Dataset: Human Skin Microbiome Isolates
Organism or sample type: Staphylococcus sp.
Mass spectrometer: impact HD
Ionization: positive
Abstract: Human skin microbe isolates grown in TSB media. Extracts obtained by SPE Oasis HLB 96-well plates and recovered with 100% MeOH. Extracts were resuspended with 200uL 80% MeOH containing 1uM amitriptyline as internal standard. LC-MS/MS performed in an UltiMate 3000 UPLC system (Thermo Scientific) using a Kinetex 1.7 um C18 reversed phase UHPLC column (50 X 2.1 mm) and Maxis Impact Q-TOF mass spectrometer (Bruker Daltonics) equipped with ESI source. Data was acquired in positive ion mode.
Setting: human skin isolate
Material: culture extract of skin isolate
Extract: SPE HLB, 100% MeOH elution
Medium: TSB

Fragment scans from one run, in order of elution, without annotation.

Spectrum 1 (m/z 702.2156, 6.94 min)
# mass  height
355.0608  100
299.0484  48
223.0445  42
356.0602  37
359.0195  34
284.9952  30
357.0573  24
225.0246  23
429.0839  18
371.0933  17
360.0214  16
341.0081  15
297.0699  12
167.0304  11
372.0946  11
300.0492  11
281.0381  10
405.3391  10
285.9956  9
430.0814  9
194.9819  9
358.0552  9

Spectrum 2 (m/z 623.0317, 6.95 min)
# mass  height
540.0036  100
623.0316  88
477.9849  41
558.0158  32
475.9893  24
393.9635  22
455.9826  21
415.9655  13
413.9687  13
331.9428  12
541.0076  11
351.9505  10
289.9302  8
457.9785  6
353.9456  5
290.9140  5
395.9579  5
333.9406  4
269.9228  4
291.9250  4

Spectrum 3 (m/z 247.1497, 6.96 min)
# mass  height
124.0570  100
154.0481  15
148.0611  14
120.0507  9
107.0281  8
165.0877  7

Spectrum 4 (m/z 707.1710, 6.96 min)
# mass  height
707.1705  100
115.0550  53
705.6142  38
405.3383  35
423.3551  19
194.9801  17
424.3504  15
406.3264  14
356.0610  13
537.5151  12
357.0551  12
355.0623  12
551.3223  11
441.3652  11
116.0407  9
523.4694  9
607.3892  9
299.0485  9
495.2608  8
387.3308  8
311.2823  8
284.9988  7

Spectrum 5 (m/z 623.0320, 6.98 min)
# mass  height
540.0035  100
623.0312  86
477.9848  41
558.0143  33
393.9633  25
455.9832  21
475.9896  21
413.9700  15
415.9652  14
331.9427  11
541.0078  10
351.9495  8
289.9299  8
457.9808  7
329.9459  5
287.9353  5
333.9391  5
353.9446  5
290.9135  5
478.9845  4
291.9243  4

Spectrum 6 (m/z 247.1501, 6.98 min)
# mass  height
124.0571  100
148.0598  29
120.0504  11
107.0269  8
98.0269  5
149.0579  5
154.0460  4
125.0601  4

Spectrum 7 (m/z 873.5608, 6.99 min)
# mass  height
873.5610  100
645.3444  4
617.3115  3
646.3559  2
631.3298  2
194.9803  2
272.2129  1
645.5329  1
495.2645  1
510.4496  1
359.0186  1

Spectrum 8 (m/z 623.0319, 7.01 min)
# mass  height
540.0035  100
623.0318  85
477.9852  38
558.0149  33
393.9627  24
475.9893  22
455.9819  21
413.9703  14
331.9433  13
415.9656  12
541.0074  10
351.9520  8
289.9304  6
457.9790  5
353.9454  5
269.9220  5
395.9594  5
329.9466  4
391.9655  4
373.9555  4
311.9341  4
333.9375  4

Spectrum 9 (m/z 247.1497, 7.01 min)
# mass  height
124.0573  100
148.0601  28
120.0500  10
125.0605  9
165.0892  7
154.0457  6
107.0261  5
98.0264  4

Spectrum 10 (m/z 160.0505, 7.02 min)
# mass  height
130.0363  100
160.0505  38
132.0525  24
143.0464  24
115.0229  20
117.0257  19
144.0507  10
131.0414  8
142.0354  8
105.0366  7
118.0323  5

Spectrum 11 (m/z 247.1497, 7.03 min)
# mass  height
124.0569  100
148.0600  27
107.0275  11
120.0508  10
165.0903  9
125.0593  9
154.0485  9

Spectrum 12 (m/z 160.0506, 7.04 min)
# mass  height
130.0363  100
160.0508  40
143.0457  30
115.0226  23
132.0523  22
131.0409  13
117.0263  13
142.0390  7
158.0359  5
133.0507  4

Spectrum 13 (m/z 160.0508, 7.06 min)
# mass  height
130.0359  100
160.0518  33
143.0457  23
115.0231  22
117.0270  21
132.0523  19
131.0432  13
142.0376  7
116.0198  6
120.0262  6

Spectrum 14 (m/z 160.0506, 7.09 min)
# mass  height
130.0360  100
160.0496  36
143.0459  31
132.0520  30
115.0236  28
117.0252  12
131.0405  9
120.0240  8
142.0375  7
118.0326  6
116.0224  4

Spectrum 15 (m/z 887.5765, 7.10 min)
# mass  height
887.5757  100
645.3473  3
383.2157  1
885.5556  1
725.5328  1
646.3477  1
525.4788  1
627.3445  1

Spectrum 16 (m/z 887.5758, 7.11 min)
# mass  height
887.5749  100
645.3456  3
646.3535  1
383.2146  1
299.2486  1
885.5630  1

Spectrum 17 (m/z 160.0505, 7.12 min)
# mass  height
130.0358  100
160.0497  42
143.0452  36
132.0519  29
117.0272  28
115.0236  17
131.0400  13
120.0254  5

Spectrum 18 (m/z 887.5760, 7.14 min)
# mass  height
887.5749  100
645.3463  3
383.2176  1
646.3587  1
631.3333  1
725.5259  1
627.3568  1
107.9350  1
190.8781  1

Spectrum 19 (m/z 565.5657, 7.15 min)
# mass  height
310.2984  100
282.2658  84
311.3007  22
327.3240  20
281.2824  18
283.2693  17
299.2915  15
309.3135  13
565.5617  6

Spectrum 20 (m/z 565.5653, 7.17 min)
# mass  height
310.2981  100
282.2649  96
299.2926  26
311.3017  26
283.2675  26
309.3146  23
281.2804  18
327.3261  16
284.2770  8
312.3093  7
300.2982  6
328.3236  4
565.5620  4

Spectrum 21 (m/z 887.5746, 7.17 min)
# mass  height
887.5761  100
645.3451  2
631.3287  1
383.2184  1
285.2331  1
217.1163  1
627.3504  1
299.2482  1
659.3613  1
660.3652  1
725.4236  1
229.1373  1

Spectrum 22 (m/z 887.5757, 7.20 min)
# mass  height
887.5748  100
645.3446  4
631.3321  1
383.2235  1
229.1310  1
299.2422  1
646.3561  1
673.3867  1
725.5316  1

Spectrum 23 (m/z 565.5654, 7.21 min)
# mass  height
310.2985  100
282.2656  99
283.2679  26
311.3018  23
327.3243  20
299.2924  17
309.3149  14
281.2820  13
284.2736  6
300.2992  5
565.5673  5
328.3284  5

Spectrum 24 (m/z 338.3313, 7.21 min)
# mass  height
102.0615  100
97.0315  60
336.1211  46
128.0798  45
193.0679  45

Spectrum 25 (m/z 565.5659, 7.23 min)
# mass  height
282.2652  100
310.2991  91
283.2673  24
327.3268  20
311.3010  19
299.2928  18
281.2812  18
309.3139  14
284.2767  5
565.5653  4

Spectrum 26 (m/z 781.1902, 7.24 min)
# mass  height
781.1913  100
355.0583  26
356.0596  20
357.0578  20
359.0186  11
431.0806  10
225.0257  10
299.0490  9
301.0468  9
300.0502  9
360.0172  8
361.0156  8
358.0576  8
223.0462  8
284.9955  7
373.0886  5
371.0922  5
122.0656  5
429.0850  4
73.0091  4
341.0082  4
266.9858  4

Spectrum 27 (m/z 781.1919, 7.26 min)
# mass  height
781.1906  100
357.0582  22
355.0605  21
356.0599  16
299.0477  14
359.0205  10
301.0461  9
360.0182  9
223.0453  9
361.0160  8
300.0490  8
284.9967  7
358.0576  7
373.0905  6
431.0852  6
371.0922  6
105.0372  5
281.0364  5
372.0916  4
285.9957  4
122.0655  4
282.0372  4

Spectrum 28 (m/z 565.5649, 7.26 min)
# mass  height
310.2990  100
282.2650  94
311.3006  24
283.2681  21
299.2921  21
309.3145  20
281.2812  18
327.3263  14
565.5693  5
312.3046  4
300.2929  4

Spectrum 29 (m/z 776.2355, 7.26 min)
# mass  height
355.0589  100
299.0492  54
356.0598  40
359.0177  37
223.0451  31
371.0919  30
284.9937  25
357.0576  24
429.0820  20
225.0245  18
300.0493  14
372.0958  14
149.0200  13
281.0361  12
361.0178  11
360.0192  11
73.0089  10
373.0793  10
341.0076  9
430.0801  9
297.0711  9
431.0799  8

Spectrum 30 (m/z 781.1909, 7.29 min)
# mass  height
781.1892  100
355.0596  26
357.0561  22
356.0619  22
299.0496  19
359.0182  13
122.0668  12
223.0451  11
300.0481  9
105.0371  9
301.0467  9
361.0182  8
284.9961  8
286.9939  7
371.0911  7
360.0176  6
430.0814  6
224.0454  6
429.0825  5
167.0304  5
607.3839  5
225.0270  5
